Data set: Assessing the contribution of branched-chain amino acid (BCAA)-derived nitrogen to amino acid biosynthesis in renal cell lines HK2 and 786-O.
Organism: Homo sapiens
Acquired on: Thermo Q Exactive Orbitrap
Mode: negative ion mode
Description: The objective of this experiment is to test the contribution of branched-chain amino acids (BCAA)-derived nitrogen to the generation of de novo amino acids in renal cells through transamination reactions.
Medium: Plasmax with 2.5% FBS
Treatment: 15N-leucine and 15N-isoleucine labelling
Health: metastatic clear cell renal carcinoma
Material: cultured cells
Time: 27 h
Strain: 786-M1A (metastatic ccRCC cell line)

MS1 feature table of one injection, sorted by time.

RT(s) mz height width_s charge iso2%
107 167.057 1.2e5 30 - -
107 157.050 1.0e5 9 - -
107 254.079 7.2e4 9 - -
107 243.086 6.8e4 14 - -
107 146.027 5.5e4 9 - -
108 147.029 1.4e5 18 - -
108 115.003 1.3e5 38 - -
108 354.051 1.0e5 26 - -
108 279.069 8.6e4 8 - -
108 424.174 6.9e4 6 - -
108 143.034 6.4e4 31 - -
108 456.984 6.3e4 8 - -
108 206.046 6.2e4 25 - -
108 280.980 5.8e4 10 - -
110 437.213 8.5e5 6 1 -
110 392.068 2.8e5 9 - -
110 96.969 2.5e5 39 - -
110 298.028 2.0e5 8 - -
110 146.082 1.9e5 9 - -
110 300.027 1.8e5 9 - -
110 176.817 1.5e5 30 - -
110 240.084 1.5e5 10 - -
110 322.076 1.3e5 8 - -
110 219.101 8.2e4 13 - -
110 139.023 5.6e4 5 - -
110 173.045 5.3e4 35 - -
111 281.098 8.7e5 9 1 -
111 272.882 2.9e5 22 - -
111 195.905 2.7e5 17 - -
111 80.012 2.4e5 26 - -
111 78.919 1.8e5 21 - -
111 117.928 1.5e5 16 - -
111 318.028 1.4e5 6 - -
111 154.036 1.3e5 47 - -
111 159.066 1.3e5 25 - -
111 88.040 1.2e5 12 - -
111 192.911 9.8e4 14 - -
111 303.080 9.7e4 9 - -
111 161.045 8.3e4 21 - -
111 187.060 7.3e4 19 - -
111 126.905 6.5e4 48 - -
111 229.071 5.4e4 7 - -
112 121.029 7.5e5 46 - -
112 170.996 6.3e5 10 - -
112 84.009 5.5e5 12 - -
112 164.035 3.6e5 18 - -
112 102.056 3.5e5 30 - -
112 76.970 2.3e5 45 - -
112 174.954 2.1e5 19 - -
112 142.917 1.3e5 37 - -
112 140.919 1.3e5 33 - -
112 242.103 1.2e5 13 - -
112 254.881 1.0e5 46 - -
112 262.906 1.0e5 19 - -
112 168.049 8.9e4 26 - -
112 224.762 7.3e4 14 - -
112 118.918 5.6e4 13 - -
114 154.947 6.4e5 40 - -
114 235.953 2.4e5 17 - -
114 156.942 2.3e5 21 - -
114 222.764 1.1e5 16 - -
114 252.883 9.7e4 13 - -
114 155.946 8.1e4 13 - -
114 243.080 5.6e4 8 - -
115 232.924 5.5e5 40 - -
115 144.975 3.5e5 64 - -
115 222.914 1.4e5 19 - -
115 130.050 1.2e5 11 - -
115 234.921 6.5e4 14 - -
115 134.961 6.0e4 16 - -
115 189.033 5.9e4 7 - -
115 216.087 5.5e4 9 - -
115 109.052 5.5e4 13 - -
115 160.849 5.1e4 18 - -
116 146.965 3.6e5 14 - -
116 328.878 1.2e5 23 - -
116 313.930 1.2e5 17 - -
116 310.901 7.0e4 12 - -
118 173.957 3.5e5 38 1 -
118 141.923 1.8e5 50 - -
119 103.999 4.8e5 55 - -
119 80.917 2.2e5 42 - -
119 233.923 1.1e5 16 - -
119 394.850 1.0e5 13 - -
119 196.902 6.7e4 16 - -
119 187.006 5.0e4 9 - -
120 132.923 1.8e5 38 - -
120 219.186 8.8e4 12 - -
120 272.921 6.5e4 10 - -
120 312.010 5.2e4 16 - -
122 184.078 1.9e5 5 - -
122 183.054 1.7e5 14 - -
122 115.920 1.5e5 28 - -
122 305.081 6.1e4 18 - -
123 76.012 6.4e5 13 - -
123 98.949 2.4e5 13 - -
123 213.963 1.9e5 19 - -
123 172.991 1.7e5 25 - -
123 160.061 1.2e5 32 - -
123 104.987 1.1e5 15 - -
123 100.946 7.5e4 12 - -
124 105.936 4.8e5 8 - -
124 75.006 8.6e4 6 - -
124 219.163 8.4e4 28 - -
124 440.859 7.4e4 28 - -
124 76.988 5.9e4 13 - -
124 198.860 5.3e4 19 - -
124 183.112 5.3e4 13 - -
125 353.048 4.0e5 15 - -
125 183.075 2.9e5 10 - -
125 367.171 1.6e5 12 - -
127 108.996 3.9e5 34 - -
127 125.900 2.4e5 23 - -
127 183.108 2.3e5 8 - -
127 184.078 1.6e5 9 - -
127 186.973 1.2e5 25 - -
127 112.040 6.6e4 23 - -
128 389.153 1.4e5 15 - -
128 166.957 1.4e5 240 - -
128 245.056 1.0e5 17 - -
128 93.019 9.4e4 31 - -
128 522.955 6.3e4 12 - -
128 105.037 5.1e4 5 - -
129 206.949 1.2e5 47 - -
129 280.981 5.4e4 8 - -
130 377.982 5.0e4 36 - -
132 105.936 6.4e5 20 - -
132 78.919 1.1e5 17 - -
133 138.019 6.2e5 10 - -
133 80.012 1.9e5 28 - -
133 134.047 9.8e4 15 - -
133 234.921 5.3e4 11 - -
134 98.024 2.5e5 148 - -
134 400.867 1.9e5 41 - -
134 75.002 6.5e4 17 - -
136 228.931 4.7e5 48 - -
136 76.970 1.9e5 14 - -
136 86.024 9.0e4 5 - -
136 120.045 6.8e4 13 - -
137 129.055 3.4e5 51 - -
137 273.882 6.1e4 10 - -
137 105.055 5.0e4 28 - -
138 116.928 7.1e5 30 - -
138 125.900 2.5e5 13 - -
138 115.920 1.4e5 33 - -
138 164.899 7.7e4 24 - -
139 121.029 6.7e5 22 - -
139 135.970 1.9e5 19 - -
139 116.934 1.5e5 18 - -
139 162.902 1.2e5 22 - -
139 301.071 8.3e4 21 - -
139 191.128 5.0e4 15 - -
141 294.903 2.4e5 48 - -
141 268.923 9.9e4 43 - -
141 207.829 9.6e4 22 - -
141 221.149 9.3e4 278 - -
142 138.019 6.0e5 10 - -
142 334.895 2.7e5 45 - -
143 123.902 6.3e5 13 - -
143 103.999 4.5e5 13 - -
143 162.959 3.3e5 50 - -
144 146.024 2.3e5 310 - -
144 312.913 1.1e5 43 - -
144 310.901 6.4e4 5 - -
144 272.921 5.9e4 14 - -
144 114.901 5.6e4 13 - -
144 416.841 5.2e4 14 - -
146 129.092 5.5e5 38 - -
146 188.938 1.9e5 50 - -
147 125.900 1.7e5 6 - -
147 244.905 5.9e4 20 - -
147 227.071 5.3e4 19 - -
148 116.934 2.7e5 8 - -
148 75.015 7.8e4 9 - -
148 130.931 6.3e4 6 - -
149 337.905 7.0e4 19 - -
149 163.112 5.5e4 6 - -
151 194.868 4.4e5 73 - -
151 210.051 1.1e5 25 - -
151 249.170 9.4e4 242 - -
151 204.912 5.9e4 14 - -
151 253.057 5.5e4 6 - -
152 198.864 1.0e5 35 - -
152 198.954 8.7e4 10 - -
152 214.070 6.6e4 14 - -
152 134.007 5.5e4 8 - -
152 320.894 5.1e4 13 - -
153 174.059 1.3e5 10 - -
153 149.097 1.2e5 78 - -
153 524.277 1.1e5 9 - -
153 244.170 1.1e5 20 - -
153 177.091 1.0e5 250 - -
153 238.108 9.2e4 13 - -
153 75.015 7.7e4 5 - -
153 526.292 7.3e4 6 - -
153 235.121 6.8e4 14 - -
153 325.183 6.0e4 24 - -
153 330.170 5.9e4 9 - -
153 360.887 5.2e4 5 - -
154 116.928 7.1e5 5 - -
